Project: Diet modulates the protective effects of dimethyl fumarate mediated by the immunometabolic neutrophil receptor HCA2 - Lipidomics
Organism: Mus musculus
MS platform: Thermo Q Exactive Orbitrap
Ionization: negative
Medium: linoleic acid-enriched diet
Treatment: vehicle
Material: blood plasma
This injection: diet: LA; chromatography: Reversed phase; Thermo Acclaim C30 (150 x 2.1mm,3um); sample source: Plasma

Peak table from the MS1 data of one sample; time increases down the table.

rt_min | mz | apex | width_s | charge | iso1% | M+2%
3.87 | 1150.687 | 2.0e5 | 22 | 1 | 86 | -
3.87 | 511.304 | 2.0e5 | 12 | - | - | -
3.87 | 908.299 | 1.9e5 | 8 | - | - | -
3.87 | 253.253 | 1.7e5 | 6 | - | - | -
3.87 | 1285.659 | 1.6e5 | 8 | - | - | -
3.87 | 1339.712 | 1.5e5 | 8 | 1 | 63 | -
3.87 | 297.243 | 1.5e5 | 16 | - | - | -
3.87 | 321.242 | 1.5e5 | 11 | - | - | -
3.87 | 1244.682 | 1.4e5 | 8 | - | - | -
3.87 | 339.200 | 1.3e5 | 22 | - | - | -
3.87 | 1458.708 | 1.0e5 | 8 | - | - | -
3.87 | 634.410 | 1.0e5 | 8 | - | - | -
3.87 | 1219.670 | 1.0e5 | 8 | - | - | -
3.87 | 1157.698 | 9.6e4 | 8 | - | - | -
3.87 | 1287.657 | 8.2e4 | 8 | - | - | -
3.90 | 1363.674 | 4.8e5 | 8 | - | - | -
3.90 | 361.163 | 3.2e5 | 14 | 1 | 32 | -
3.90 | 773.328 | 2.0e5 | 8 | - | - | -
3.90 | 748.364 | 1.0e5 | 8 | - | - | -
3.90 | 299.259 | 8.2e4 | 11 | - | - | -
3.94 | 1819.049 | 6.4e5 | 21 | 1 | 111 | 58
3.94 | 497.396 | 3.2e5 | 12 | - | - | -
3.94 | 2411.396 | 3.0e5 | 15 | - | - | -
3.94 | 1888.039 | 3.0e5 | 20 | - | - | -
3.94 | 1203.740 | 2.5e5 | 22 | - | - | -
3.94 | 1742.034 | 1.5e5 | 21 | - | - | -
3.94 | 1769.050 | 1.2e5 | 19 | - | - | -
3.97 | 1081.697 | 7.2e5 | 13 | 1 | 52 | 38
3.97 | 637.411 | 4.7e5 | 8 | - | - | -
3.97 | 2342.400 | 4.0e5 | 13 | 1 | 102 | -
3.97 | 293.175 | 3.6e5 | 25 | - | - | -
3.97 | 585.351 | 3.0e5 | 19 | - | - | -
3.97 | 2196.400 | 2.7e5 | 15 | 1 | 87 | 86
3.97 | 1221.682 | 2.7e5 | 6 | - | - | -
3.97 | 1673.045 | 2.6e5 | 16 | 1 | 94 | 64
3.97 | 437.267 | 2.5e5 | 10 | - | - | -
3.97 | 522.320 | 2.5e5 | 8 | - | - | -
3.97 | 1390.719 | 2.4e5 | 17 | 1 | 108 | -
3.97 | 1727.098 | 1.9e5 | 15 | 1 | 118 | -
3.97 | 650.366 | 1.9e5 | 22 | - | - | -
3.97 | 1108.716 | 1.9e5 | 16 | 1 | 99 | -
3.97 | 353.248 | 1.8e5 | 13 | - | - | -
3.97 | 935.348 | 1.3e5 | 22 | - | - | -
3.97 | 816.540 | 1.3e5 | 21 | - | - | -
3.99 | 2274.418 | 1.0e6 | 13 | 1 | 117 | 79
3.99 | 558.332 | 7.3e5 | 19 | 1 | 47 | 35
3.99 | 2797.761 | 7.3e5 | 10 | 1 | 130 | 104
3.99 | 1135.751 | 6.9e5 | 10 | 1 | 83 | -
3.99 | 2173.947 | 6.8e5 | 8 | - | - | -
3.99 | 1105.741 | 6.6e5 | 10 | 1 | 52 | -
3.99 | 1911.764 | 6.3e5 | 8 | - | - | -
3.99 | 509.288 | 5.8e5 | 8 | - | - | -
3.99 | 2206.930 | 5.1e5 | 8 | 1 | 123 | -
3.99 | 1149.684 | 3.6e5 | 22 | - | - | -
3.99 | 568.724 | 3.4e5 | 15 | - | - | -
3.99 | 1630.101 | 3.0e5 | 8 | - | - | -
3.99 | 1700.060 | 2.7e5 | 14 | 1 | 75 | -
3.99 | 367.264 | 2.4e5 | 14 | - | - | -
3.99 | 1661.892 | 2.4e5 | 13 | - | - | -
4.04 | 1641.102 | 8.5e5 | 8 | 1 | 119 | 43
4.04 | 303.232 | 7.8e5 | 8 | - | - | -
4.04 | 1061.679 | 7.0e5 | 8 | 1 | 61 | 29
4.04 | 1605.057 | 3.0e5 | 17 | 1 | 118 | 107
4.04 | 2129.415 | 2.9e5 | 8 | 1 | 84 | -
4.04 | 1173.729 | 2.4e5 | 19 | 1 | 66 | -
4.04 | 1176.697 | 2.3e5 | 17 | 1 | 68 | -
4.04 | 1915.078 | 1.8e5 | 14 | - | - | -
4.04 | 2266.393 | 1.6e5 | 10 | - | - | -
4.04 | 1311.661 | 1.4e5 | 20 | - | - | -
4.04 | 1241.714 | 1.4e5 | 24 | - | - | -
4.07 | 1527.034 | 8.1e5 | 12 | 1 | 97 | 40
4.07 | 564.331 | 6.5e5 | 10 | - | - | -
4.07 | 1595.021 | 5.8e5 | 12 | 1 | 76 | -
4.07 | 309.279 | 5.3e5 | 14 | - | - | -
4.07 | 1185.729 | 4.5e5 | 14 | 1 | 72 | -
4.07 | 2050.395 | 4.5e5 | 12 | 1 | 122 | -
4.07 | 1709.089 | 3.8e5 | 12 | 1 | 92 | -
4.07 | 2118.379 | 3.0e5 | 12 | 1 | 95 | 69
4.07 | 867.359 | 2.6e5 | 22 | - | - | -
4.07 | 718.446 | 2.4e5 | 6 | - | - | -
4.07 | 1204.741 | 2.2e5 | 16 | - | - | -
4.07 | 506.290 | 1.9e5 | 12 | - | - | -
4.07 | 652.323 | 1.8e5 | 21 | - | - | -
4.11 | 548.297 | 7.9e5 | 9 | 1 | 24 | -
4.11 | 1071.660 | 7.6e5 | 14 | 1 | 65 | -
4.11 | 1139.647 | 4.8e5 | 9 | 1 | 55 | -
4.11 | 1221.660 | 4.7e5 | 7 | - | - | -
4.11 | 1029.690 | 3.2e5 | 8 | 1 | 52 | -
4.11 | 1253.714 | 2.1e5 | 19 | - | - | -
4.11 | 1663.012 | 2.1e5 | 6 | - | - | -
4.11 | 592.323 | 1.9e5 | 7 | - | - | -
4.11 | 680.377 | 1.8e5 | 9 | - | - | -
4.11 | 1218.674 | 1.3e5 | 7 | - | - | -
4.14 | 638.405 | 6.1e5 | 8 | - | - | -
4.14 | 705.341 | 4.5e5 | 11 | 1 | 19 | -
4.14 | 1363.675 | 3.9e5 | 9 | 1 | 57 | -
4.14 | 578.383 | 3.7e5 | 8 | 1 | 41 | -
4.14 | 626.321 | 1.7e5 | 25 | - | - | -
4.14 | 1297.689 | 1.6e5 | 7 | - | - | -
4.14 | 476.278 | 1.6e5 | 6 | - | - | -
4.14 | 694.446 | 1.3e5 | 6 | - | - | -
4.14 | 485.069 | 1.1e5 | 6 | - | - | -
4.14 | 1285.657 | 9.7e4 | 6 | - | - | -
4.14 | 1407.699 | 8.3e4 | 5 | - | - | -
4.14 | 481.332 | 7.4e4 | 10 | - | - | -
4.14 | 1289.653 | 7.2e4 | 6 | - | - | -
4.14 | 715.131 | 6.9e4 | 6 | - | - | -
4.14 | 1380.657 | 5.7e4 | 6 | - | - | -
4.14 | 1339.712 | 5.6e4 | 6 | 1 | 128 | -
4.14 | 1421.632 | 5.6e4 | 8 | - | - | -
4.14 | 380.258 | 5.1e4 | 23 | - | - | -
4.17 | 772.325 | 5.9e5 | 12 | 1 | 37 | 9
4.17 | 840.313 | 3.6e5 | 8 | 1 | 28 | -
4.17 | 540.333 | 1.8e5 | 19 | 1 | 25 | -
4.17 | 616.285 | 1.8e5 | 8 | 1 | 26 | -
4.17 | 1432.665 | 1.5e5 | 6 | - | - | -
4.17 | 279.233 | 1.3e5 | 6 | - | - | -
4.17 | 684.272 | 1.3e5 | 6 | - | - | -
4.17 | 347.221 | 1.1e5 | 8 | - | - | -
4.17 | 339.200 | 1.0e5 | 16 | - | - | -
4.17 | 1003.336 | 9.0e4 | 6 | - | - | -
4.17 | 1499.650 | 8.7e4 | 8 | - | - | -
4.17 | 730.354 | 8.7e4 | 8 | - | - | -
4.17 | 816.353 | 7.7e4 | 10 | - | - | -
4.17 | 854.330 | 7.3e4 | 8 | - | - | -
4.17 | 1093.306 | 5.7e4 | 8 | - | - | -
4.17 | 898.272 | 5.4e4 | 10 | - | - | -
4.17 | 1071.324 | 5.3e4 | 8 | - | - | -
4.17 | 294.179 | 5.2e4 | 6 | - | - | -
4.17 | 1025.317 | 5.2e4 | 8 | 1 | 71 | -
4.17 | 1378.695 | 5.0e4 | 4 | - | - | -
4.17 | 1310.709 | 4.9e4 | 6 | - | - | -
4.17 | 311.202 | 4.8e4 | 6 | - | - | -
4.17 | 682.151 | 4.7e4 | 15 | - | - | -
4.17 | 798.341 | 4.5e4 | 6 | - | - | -
4.19 | 908.302 | 2.6e5 | 10 | 1 | 31 | 16
4.19 | 976.289 | 2.0e5 | 10 | 1 | 42 | -
4.19 | 680.458 | 2.0e5 | 12 | - | - | -
4.19 | 1044.277 | 1.1e5 | 10 | 1 | 43 | -
4.19 | 601.437 | 9.6e4 | 21 | - | - | -
4.19 | 762.297 | 9.2e4 | 10 | - | - | -
4.19 | 830.285 | 6.9e4 | 8 | - | - | -
4.19 | 922.319 | 6.8e4 | 21 | - | - | -
4.19 | 884.341 | 6.7e4 | 10 | - | - | -
4.19 | 952.329 | 6.7e4 | 10 | 1 | 43 | -
4.19 | 1020.317 | 6.4e4 | 9 | - | - | -
4.19 | 409.312 | 6.2e4 | 12 | - | - | -
4.19 | 820.248 | 5.2e4 | 6 | - | - | -
4.19 | 473.283 | 4.9e4 | 8 | - | - | -
4.19 | 966.262 | 4.6e4 | 9 | - | - | -
4.22 | 825.110 | 4.8e5 | 8 | 1 | 48 | 24
4.22 | 1205.669 | 1.6e5 | 9 | 1 | 59 | 11
4.22 | 661.459 | 1.1e5 | 21 | 1 | 51 | -
4.22 | 441.204 | 9.2e4 | 9 | 1 | 30 | -
4.22 | 797.115 | 7.1e4 | 10 | - | - | -
4.22 | 1112.265 | 6.4e4 | 12 | 1 | 31 | -
4.22 | 1059.612 | 5.3e4 | 7 | 1 | 56 | -
4.25 | 398.235 | 3.8e5 | 9 | - | - | -
4.25 | 1013.605 | 1.2e5 | 9 | 1 | 55 | -
4.25 | 655.162 | 1.2e5 | 7 | 1 | 51 | 47
4.25 | 620.395 | 8.0e4 | 10 | 1 | 39 | -
4.25 | 560.374 | 6.8e4 | 9 | 1 | 41 | -
4.25 | 681.299 | 5.2e4 | 7 | 2 | 70 | -
4.27 | 396.219 | 3.7e5 | 15 | 1 | 26 | -
4.27 | 1286.690 | 5.3e4 | 10 | 1 | 79 | -
4.27 | 1106.625 | 4.2e4 | 7 | 1 | 69 | -
4.31 | 583.259 | 1.1e6 | 10 | 1 | 36 | 8
4.31 | 605.241 | 3.7e5 | 10 | 1 | 37 | 8
4.31 | 627.223 | 1.9e5 | 10 | 1 | 34 | 8
4.31 | 859.541 | 1.8e5 | 9 | 1 | 60 | 19
4.31 | 649.205 | 1.3e5 | 9 | 1 | 34 | -
4.31 | 697.481 | 9.3e4 | 9 | 1 | 33 | -
4.31 | 673.229 | 7.8e4 | 9 | 1 | 42 | -
4.31 | 299.260 | 7.6e4 | 10 | 1 | 30 | -
4.31 | 637.459 | 6.6e4 | 9 | 1 | 36 | -
4.31 | 494.328 | 6.2e4 | 21 | 1 | 33 | -
4.31 | 741.217 | 4.4e4 | 9 | 1 | 36 | -
4.34 | 522.324 | 1.1e5 | 11 | 1 | 27 | -
4.34 | 1312.707 | 6.3e4 | 11 | 1 | 66 | 31
4.34 | 997.612 | 6.2e4 | 9 | 2 | 85 | -
4.34 | 329.250 | 5.4e4 | 7 | - | - | -
4.36 | 724.486 | 7.8e5 | 9 | 1 | 45 | 13
4.36 | 491.325 | 1.5e5 | 15 | 1 | 30 | -
4.36 | 792.474 | 1.0e5 | 9 | 1 | 48 | -
4.36 | 535.350 | 1.0e5 | 13 | 1 | 29 | -
4.36 | 1203.654 | 5.7e4 | 9 | 1 | 54 | -
4.36 | 507.350 | 4.6e4 | 9 | - | - | -
4.39 | 522.359 | 9.0e5 | 11 | 1 | 30 | 5
4.39 | 463.291 | 7.3e5 | 9 | 1 | 27 | 3
4.39 | 464.316 | 6.1e5 | 9 | 1 | 27 | -
4.39 | 494.364 | 5.1e5 | 11 | 1 | 25 | 5
4.39 | 481.301 | 4.5e5 | 11 | 1 | 28 | 5
4.39 | 554.385 | 4.4e5 | 11 | 1 | 29 | 6
4.39 | 718.356 | 1.3e5 | 11 | 1 | 31 | 8
4.39 | 810.526 | 1.1e5 | 9 | 1 | 36 | -
4.39 | 786.343 | 7.7e4 | 23 | 1 | 45 | -
4.39 | 651.372 | 5.9e4 | 11 | 1 | 23 | -
4.39 | 485.071 | 5.1e4 | 9 | - | - | -
4.39 | 856.533 | 5.1e4 | 9 | 1 | 50 | -
4.39 | 531.278 | 4.9e4 | 9 | - | - | -
